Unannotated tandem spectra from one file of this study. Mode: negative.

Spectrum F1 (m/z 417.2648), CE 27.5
|M/Z|Height|
|:---|:---|
|57.0343|48|
|71.0501|56|
|85.0660|477|
|87.0452|812|
|111.0453|435|
|141.0924|308|
|151.0768|80|
|165.0920|65|
|189.0920|61|
|191.1438|57|
|195.0660|65|
|201.0921|50|
|203.1083|78|
|209.1544|63|
|229.0866|58|
|229.1599|121|
|247.1702|294|
|259.1337|216|
|260.1395|59|
|261.1483|67|
|271.1336|80|
|273.1501|88|
|287.1288|186|
|305.2122|984|
|306.2155|107|
|315.2323|109|
|329.2119|55|
|330.1841|345|
|330.2198|61|
|331.1865|69|
|355.2648|75|
|373.2753|703|
|374.2793|87|
|399.2542|999|
|400.2573|173|
|417.2683|911|

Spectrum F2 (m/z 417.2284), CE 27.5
|M/Z|Height|
|:---|:---|
|57.0344|23|
|69.0346|19|
|69.8781|23|
|71.0137|12|
|71.0500|16|
|83.0501|13|
|85.0660|33|
|95.0503|72|
|97.0298|35|
|97.0660|46|
|99.0817|37|
|101.0610|38|
|109.0658|14|
|111.0450|16|
|121.0658|12|
|122.0372|11|
|123.0451|13|
|125.0611|80|
|125.0974|40|
|151.0403|18|
|179.1081|114|
|193.0863|12|
|193.1239|26|
|195.1029|49|
|205.0859|11|
|209.1552|49|
|221.0817|17|
|223.0978|41|
|235.0979|43|
|263.1644|13|
|289.1446|37|
|291.1605|85|
|333.1708|50|
|373.2391|23|
|399.2148|18|
|417.2260|999|

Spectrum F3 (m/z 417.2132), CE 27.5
|M/Z|Height|
|:---|:---|
|59.0138|999|

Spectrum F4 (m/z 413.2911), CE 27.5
|M/Z|Height|
|:---|:---|
|59.0138|999|

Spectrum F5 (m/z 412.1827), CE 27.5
|M/Z|Height|
|:---|:---|
|59.0138|67|
|61.9883|999|

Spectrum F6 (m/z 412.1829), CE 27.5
|M/Z|Height|
|:---|:---|
|61.9883|999|

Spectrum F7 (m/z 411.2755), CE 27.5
|M/Z|Height|
|:---|:---|
|59.0138|999|

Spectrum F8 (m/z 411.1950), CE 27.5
|M/Z|Height|
|:---|:---|
|59.0139|32|
|121.0660|35|
|123.0452|32|
|125.0610|79|
|165.0561|79|
|203.1081|44|
|205.1234|75|
|235.0980|72|
|249.1131|398|
|375.2178|999|
|376.2215|146|

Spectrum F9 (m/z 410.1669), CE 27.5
|M/Z|Height|
|:---|:---|
|61.9883|999|

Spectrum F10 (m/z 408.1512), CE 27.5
|M/Z|Height|
|:---|:---|
|61.9883|999|

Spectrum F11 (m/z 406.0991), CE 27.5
|M/Z|Height|
|:---|:---|
|61.9883|999|
|181.0509|49|
|191.0353|49|
|286.0441|45|

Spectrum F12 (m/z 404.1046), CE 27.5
|M/Z|Height|
|:---|:---|
|61.9883|999|

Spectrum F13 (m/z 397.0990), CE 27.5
|M/Z|Height|
|:---|:---|
|85.0296|75|
|191.0564|999|
|192.0600|45|

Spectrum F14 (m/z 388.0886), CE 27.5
|M/Z|Height|
|:---|:---|
|61.9883|999|

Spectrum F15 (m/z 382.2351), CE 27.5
|M/Z|Height|
|:---|:---|
|61.9883|999|

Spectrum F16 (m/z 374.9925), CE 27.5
|M/Z|Height|
|:---|:---|
|59.0138|667|
|174.9927|260|
|217.0031|999|
|218.0063|45|
|374.9926|80|

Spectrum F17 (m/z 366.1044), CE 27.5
|M/Z|Height|
|:---|:---|
|61.9883|999|

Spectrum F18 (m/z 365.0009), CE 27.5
|M/Z|Height|
|:---|:---|
|59.0138|39|
|96.9602|483|
|119.0505|385|
|120.9967|999|
|133.0297|58|
|163.0403|66|
|285.0439|72|
|365.0006|351|

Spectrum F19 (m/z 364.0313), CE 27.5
|M/Z|Height|
|:---|:---|
|61.9884|158|
|121.0297|37|
|137.0247|158|
|165.0195|999|
|166.0227|49|
|301.0355|313|

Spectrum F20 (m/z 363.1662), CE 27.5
|M/Z|Height|
|:---|:---|
|59.0138|999|

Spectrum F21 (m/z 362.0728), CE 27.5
|M/Z|Height|
|:---|:---|
|61.9883|999|

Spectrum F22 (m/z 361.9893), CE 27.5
|M/Z|Height|
|:---|:---|
|59.0138|92|
|61.9883|999|
|204.0002|44|
|218.0063|32|
|219.9776|523|

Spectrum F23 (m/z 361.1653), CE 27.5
|M/Z|Height|
|:---|:---|
|57.0343|23|
|59.0138|50|
|85.0657|23|
|111.0454|184|
|123.0088|20|
|151.0042|39|
|151.0404|40|
|165.0565|40|
|166.0636|33|
|179.0346|31|
|193.0512|47|
|194.0587|62|
|195.0663|50|
|198.0534|54|
|207.0668|33|
|221.0796|22|
|223.0600|25|
|224.0691|36|
|236.0692|74|
|263.1286|38|
|315.1591|31|
|333.1708|600|
|334.1743|72|
|361.1631|999|

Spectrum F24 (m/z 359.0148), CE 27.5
|M/Z|Height|
|:---|:---|
|59.0138|762|
|174.9927|206|
|201.0256|259|
|217.0031|999|
|218.0062|38|
|359.0148|57|

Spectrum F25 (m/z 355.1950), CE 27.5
|M/Z|Height|
|:---|:---|
|235.1525|58|
|267.1786|999|
|268.1819|107|
|355.1948|385|

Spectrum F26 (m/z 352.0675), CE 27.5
|M/Z|Height|
|:---|:---|
|61.9883|999|
|191.0563|135|

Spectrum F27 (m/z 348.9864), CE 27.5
|M/Z|Height|
|:---|:---|
|61.9883|999|
|206.9746|768|
|207.9757|63|

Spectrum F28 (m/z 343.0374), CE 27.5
|M/Z|Height|
|:---|:---|
|59.0138|853|
|157.0358|61|
|159.0152|39|
|201.0256|999|
|202.0272|100|
|343.0375|34|

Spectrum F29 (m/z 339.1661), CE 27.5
|M/Z|Height|
|:---|:---|
|59.0138|999|
|71.0139|38|
|85.0295|31|
|101.0246|38|
|119.0505|266|
|120.0539|117|
|121.0568|54|
|161.0458|38|
|163.0404|343|
|164.0438|205|
|165.0455|227|
|177.0194|75|
|191.0564|72|
|192.0593|39|
|193.0610|78|
|279.1450|92|

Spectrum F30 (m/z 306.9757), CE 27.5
|M/Z|Height|
|:---|:---|
|61.9883|999|
|164.9641|690|
|165.9648|36|
|206.9745|271|
|306.9755|276|

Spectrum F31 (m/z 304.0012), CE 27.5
|M/Z|Height|
|:---|:---|
|59.0138|33|
|61.9883|999|
|161.9897|217|
|204.0000|45|
|304.0006|160|

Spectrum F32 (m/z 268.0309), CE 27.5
|M/Z|Height|
|:---|:---|
|61.9883|999|

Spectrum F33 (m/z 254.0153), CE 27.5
|M/Z|Height|
|:---|:---|
|61.9883|999|

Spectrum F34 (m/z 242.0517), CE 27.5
|M/Z|Height|
|:---|:---|
|61.9883|999|

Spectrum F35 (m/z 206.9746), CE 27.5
|M/Z|Height|
|:---|:---|
|59.0138|37|
|61.9883|999|
|206.9747|96|

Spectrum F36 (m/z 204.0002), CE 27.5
|M/Z|Height|
|:---|:---|
|59.0138|56|
|61.9883|999|

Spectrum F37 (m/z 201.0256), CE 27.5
|M/Z|Height|
|:---|:---|
|59.0138|999|
|157.0359|49|
|159.0150|37|
|201.0257|183|

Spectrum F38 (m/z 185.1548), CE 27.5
|M/Z|Height|
|:---|:---|
|69.5480|12|
|69.5523|11|
|112.9879|9|
|141.0923|6|
|185.1549|999|

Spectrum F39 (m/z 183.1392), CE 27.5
|M/Z|Height|
|:---|:---|
|69.9362|7|
|69.9405|7|
|183.1391|999|

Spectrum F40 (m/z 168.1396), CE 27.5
|M/Z|Height|
|:---|:---|
|58.0298|999|
|125.0247|71|
|168.1394|97|

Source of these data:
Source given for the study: Hypericum longistylum
Acquired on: Q Exactive
Dataset: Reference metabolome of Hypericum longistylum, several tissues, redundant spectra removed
